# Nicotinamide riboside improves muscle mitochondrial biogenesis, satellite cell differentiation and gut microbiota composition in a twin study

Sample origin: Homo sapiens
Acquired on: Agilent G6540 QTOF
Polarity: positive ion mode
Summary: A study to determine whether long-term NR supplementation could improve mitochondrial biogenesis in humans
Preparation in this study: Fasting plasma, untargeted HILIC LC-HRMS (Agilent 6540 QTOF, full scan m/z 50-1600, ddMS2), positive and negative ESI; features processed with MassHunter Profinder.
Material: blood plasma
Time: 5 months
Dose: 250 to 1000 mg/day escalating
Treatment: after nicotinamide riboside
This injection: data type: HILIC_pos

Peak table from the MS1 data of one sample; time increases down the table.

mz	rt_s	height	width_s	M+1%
732.547	142	4.1e2	5	-
290.285	142	3.9e2	10	-
484.304	142	6.3e2	6	-
253.130	142	4.6e2	4	-
197.126	142	3.9e2	6	-
614.484	143	2.0e3	155	-
270.156	143	8.7e2	4	-
193.143	143	6.2e2	17	-
283.177	143	5.5e2	12	-
521.274	143	4.3e2	4	-
528.435	143	4.0e2	8	-
229.195	143	7.5e2	12	-
363.312	143	6.9e2	13	-
139.123	144	1.2e3	84	-
469.393	144	7.7e2	32	-
385.351	144	5.8e2	18	-
251.184	144	5.2e2	4	-
337.317	144	4.7e2	4	-
388.257	145	5.8e2	9	-
679.511	145	5.4e2	55	-
173.129	145	4.3e2	2	-
170.129	145	4.3e2	9	-
158.965	145	4.0e2	6	-
156.102	145	9.8e2	5	-
199.130	145	8.2e2	11	-
396.359	145	4.2e2	12	-
484.409	145	4.2e2	13	-
227.171	146	1.0e3	6	-
210.160	146	5.6e2	8	-
214.183	146	5.5e2	9	-
410.350	146	4.2e2	16	-
450.318	146	4.0e2	14	-
428.383	147	6.0e2	22	-
523.287	147	5.5e2	4	-
377.326	147	1.3e3	23	-
242.222	147	8.4e2	10	-
372.276	147	4.3e2	7	-
222.114	147	4.1e2	10	-
266.107	147	4.0e2	6	-
557.445	148	7.7e2	53	-
365.345	148	7.2e2	19	-
136.051	148	5.6e2	18	-
285.298	148	8.3e2	20	-
243.207	148	6.5e2	27	-
326.147	148	6.4e2	3	-
585.476	148	5.0e2	21	-
364.308	148	4.7e2	24	-
169.134	148	3.9e2	10	-
378.325	149	7.0e2	30	-
152.102	149	5.2e2	6	-
538.536	149	5.1e2	5	-
759.578	149	4.9e2	12	-
309.297	149	4.7e2	39	-
398.375	149	4.0e2	5	-
430.295	150	9.5e2	6	-
299.235	150	5.6e2	5	-
158.117	150	1.0e3	4	-
496.420	151	2.3e3	98	-
448.305	151	1.8e3	4	30
488.299	151	1.5e3	6	45
466.318	151	1.4e3	5	32
162.126	151	6.3e2	9	-
234.221	151	5.3e2	35	-
290.108	151	5.1e2	7	-
167.153	151	3.9e2	7	-
119.089	152	6.5e2	3	-
257.222	153	6.7e2	7	-
391.343	153	6.5e2	16	-
440.383	153	4.3e2	5	-
260.151	153	1.4e3	4	-
428.386	153	6.2e2	10	-
538.542	153	3.8e2	5	-
229.199	154	6.2e2	18	-
131.162	154	6.0e2	5	-
334.138	154	5.6e2	10	-
255.100	154	4.7e2	4	-
330.098	154	4.0e2	19	-
359.124	154	1.2e3	9	-
272.233	154	5.7e2	16	-
524.372	154	5.7e2	10	-
288.087	154	5.6e2	8	-
277.079	154	5.3e2	4	-
148.112	154	4.8e2	9	-
187.058	154	4.8e2	2	-
440.357	154	4.7e2	12	-
155.117	154	4.5e2	4	-
74.096	154	4.2e2	3	-
64.015	155	2.0e3	9	-
279.170	155	9.8e2	5	-
382.377	155	8.2e2	27	-
300.039	155	5.9e2	5	-
364.141	155	4.4e2	8	-
484.381	155	4.3e2	7	-
347.315	156	5.9e2	27	-
199.181	156	4.8e2	4	-
782.568	156	4.5e2	34	-
315.086	156	3.9e2	9	-
190.050	156	1.8e3	4	-
227.175	156	1.4e3	7	-
259.014	156	1.2e3	5	-
282.279	156	8.0e2	13	-
111.092	156	4.0e2	10	-
483.408	157	1.5e3	97	-
122.081	157	1.3e3	10	-
239.150	157	8.8e2	14	-
351.330	157	7.0e2	20	-
386.123	157	6.0e2	10	-
196.144	157	5.4e2	9	-
290.284	157	4.9e2	9	-
629.502	157	4.5e2	12	-
157.170	157	4.3e2	26	-
193.144	157	4.3e2	6	-
521.339	157	4.1e2	8	-
513.417	158	8.6e2	6	-
195.185	158	7.6e2	9	-
707.491	158	7.6e2	70	-
156.113	158	5.0e2	12	-
732.546	158	4.0e2	5	-
226.128	158	1.1e3	4	-
358.092	158	6.0e2	16	-
381.340	158	5.8e2	15	-
214.182	158	4.5e2	6	-
119.090	158	4.2e2	8	-
111.055	158	4.0e2	13	-
333.299	159	8.4e2	32	-
172.133	159	5.6e2	12	-
440.377	159	4.7e2	6	-
538.536	159	3.9e2	4	-
231.084	159	2.0e3	5	-
195.148	159	6.9e2	38	-
153.138	159	6.4e2	6	-
316.318	159	5.4e2	5	-
218.142	159	4.9e2	4	-
759.573	159	4.4e2	9	-
213.196	160	5.3e2	16	-
688.518	160	4.6e2	40	-
256.176	160	4.0e2	7	-
143.118	161	1.1e3	4	-
312.326	161	1.1e3	23	-
276.195	161	1.1e3	29	-
537.535	161	1.0e3	105	-
263.110	161	9.2e2	6	-
440.387	161	5.4e2	6	-
266.104	161	5.0e2	9	-
344.231	161	4.7e2	6	-
181.171	161	4.4e2	8	-
136.049	161	5.2e2	12	-
299.139	162	9.0e2	5	-
644.494	162	7.1e2	32	-
262.253	162	5.1e2	15	-
203.064	162	8.7e2	6	-
337.319	162	4.5e2	4	-
223.217	162	4.5e2	9	-
665.459	162	4.3e2	19	-
234.220	163	7.0e2	4	-
283.174	163	5.9e2	21	-
601.470	163	4.5e2	23	-
228.232	163	4.3e2	8	-
398.375	163	4.1e2	12	-
378.322	165	7.6e2	18	-
497.425	165	7.5e2	14	-
181.133	165	5.7e2	10	-
172.097	165	5.1e2	13	-
469.393	165	9.4e2	33	-
322.284	165	9.1e2	2	-
158.964	166	7.6e2	13	-
137.045	166	7.2e2	6	-
364.308	166	6.1e2	9	-
237.235	166	5.2e2	4	-
440.372	166	4.3e2	7	-
274.015	167	8.4e2	2	-
758.568	167	6.3e2	15	-
257.222	167	5.1e2	13	-
224.129	167	4.8e2	7	-
372.273	167	4.5e2	9	-
156.113	167	6.0e2	10	-
318.193	167	5.3e2	4	-
672.526	167	5.0e2	30	-
934.546	167	4.4e2	2	-
227.175	168	1.3e3	12	-
114.055	168	7.7e2	2	-
651.532	168	7.4e2	6	-
933.547	168	4.6e2	7	-
236.938	168	4.5e2	4	-
208.170	168	4.4e2	16	-
199.182	168	4.1e2	14	-
386.181	168	4.1e2	4	-
364.197	169	1.3e3	4	-
213.142	169	4.9e2	7	-
585.472	169	3.9e2	9	-
164.128	169	3.9e2	4	-
158.117	169	1.4e3	4	-
111.091	169	5.9e2	10	-
615.193	169	5.5e2	5	-
911.557	169	5.2e2	6	-
266.172	169	4.1e2	12	-
289.293	169	4.0e2	10	-
409.373	170	1.0e3	12	-
122.053	170	9.4e2	12	-
193.143	170	5.8e2	19	-
